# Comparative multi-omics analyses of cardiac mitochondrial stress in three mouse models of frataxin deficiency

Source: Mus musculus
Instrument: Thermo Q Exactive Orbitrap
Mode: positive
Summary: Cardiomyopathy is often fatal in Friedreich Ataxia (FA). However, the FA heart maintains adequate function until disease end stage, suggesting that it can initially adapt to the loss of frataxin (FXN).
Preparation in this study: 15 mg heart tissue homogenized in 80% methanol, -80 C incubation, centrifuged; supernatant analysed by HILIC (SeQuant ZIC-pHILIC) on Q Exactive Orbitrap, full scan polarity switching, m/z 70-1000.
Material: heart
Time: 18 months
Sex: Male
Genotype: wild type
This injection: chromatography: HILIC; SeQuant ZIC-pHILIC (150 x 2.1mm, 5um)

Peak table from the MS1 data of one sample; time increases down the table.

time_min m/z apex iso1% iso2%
8.27 96.064 4.3e4 - -
8.27 287.041 2.7e4 - -
8.29 246.095 1.8e5 - -
8.29 265.059 1.3e5 - -
8.29 206.046 7.1e4 - -
8.29 257.074 5.3e4 - -
8.29 170.118 3.0e4 - -
8.29 834.239 2.9e4 - -
8.31 189.073 1.9e5 - -
8.31 263.085 1.2e5 - -
8.31 249.082 7.8e4 - -
8.31 116.064 4.6e4 - -
8.31 219.134 3.6e4 - -
8.31 228.028 3.2e4 - -
8.31 200.034 3.0e4 - -
8.31 113.035 2.7e4 - -
8.33 241.103 1.8e5 - -
8.33 279.063 1.6e5 - -
8.33 320.039 5.5e4 - -
8.33 304.062 5.2e4 - -
8.33 314.139 4.9e4 - -
8.33 112.087 4.4e4 - -
8.33 305.134 3.9e4 - -
8.33 380.048 3.2e4 - -
8.33 98.060 3.2e4 - -
8.33 396.026 2.9e4 - -
8.33 200.997 2.9e4 - -
8.35 116.065 1.1e5 - -
8.35 267.134 5.6e4 - -
8.35 162.050 5.3e4 - -
8.35 177.131 4.7e4 - -
8.35 119.016 4.4e4 - -
8.35 237.170 3.3e4 - -
8.35 199.108 3.1e4 - -
8.35 76.076 2.9e4 - -
8.35 245.149 2.7e4 - -
8.37 158.165 3.6e5 12 -
8.37 116.066 1.9e5 - -
8.37 257.081 1.5e5 15 -
8.37 176.165 1.0e5 - -
8.37 122.547 9.9e4 - -
8.37 242.152 7.8e4 - -
8.37 181.020 6.7e4 - -
8.37 171.090 6.4e4 - -
8.37 129.139 5.7e4 - -
8.37 214.056 5.3e4 - -
8.37 153.102 5.3e4 - -
8.37 168.066 5.0e4 - -
8.37 301.106 4.8e4 - -
8.37 198.209 4.6e4 - -
8.37 128.082 4.1e4 - -
8.37 122.077 3.5e4 - -
8.37 114.062 3.4e4 - -
8.37 243.101 3.3e4 - -
8.37 210.170 3.1e4 - -
8.37 238.086 2.9e4 - -
8.37 228.227 2.8e4 - -
8.37 147.092 2.7e4 - -
8.39 192.074 3.9e5 9 -
8.39 215.223 2.6e5 - -
8.39 186.087 1.4e5 - -
8.39 203.223 1.1e5 - -
8.39 312.123 9.5e4 34 -
8.39 119.083 5.5e4 - -
8.39 250.051 4.5e4 - -
8.41 159.113 2.3e5 - -
8.41 322.055 1.9e5 - -
8.41 205.119 1.5e5 - -
8.41 277.089 9.3e4 - -
8.41 268.061 8.2e4 - -
8.41 263.136 6.8e4 - -
8.41 252.083 5.2e4 - -
8.41 146.980 4.7e4 - -
8.41 181.015 4.5e4 - -
8.41 334.105 3.8e4 - -
8.43 239.088 3.2e5 13 -
8.43 70.065 3.1e5 - -
8.43 174.149 2.0e5 - -
8.43 157.097 1.8e5 - -
8.43 104.992 1.5e5 - -
8.43 198.087 8.5e4 - -
8.43 310.107 4.1e4 - -
8.43 833.241 3.8e4 - -
8.43 154.086 3.6e4 - -
8.43 244.078 3.4e4 - -
8.43 165.066 3.3e4 - -
8.43 392.148 3.3e4 - -
8.45 261.070 8.1e4 - -
8.45 286.033 7.8e4 - -
8.45 181.037 6.2e4 - -
8.45 241.079 5.4e4 - -
8.45 141.005 3.9e4 - -
8.45 153.139 3.7e4 - -
8.45 83.063 3.6e4 - -
8.45 354.058 3.4e4 - -
8.47 214.039 1.5e5 - -
8.47 104.103 1.3e5 - -
8.47 277.047 1.2e5 - -
8.47 117.068 9.4e4 - -
8.47 109.076 7.7e4 - -
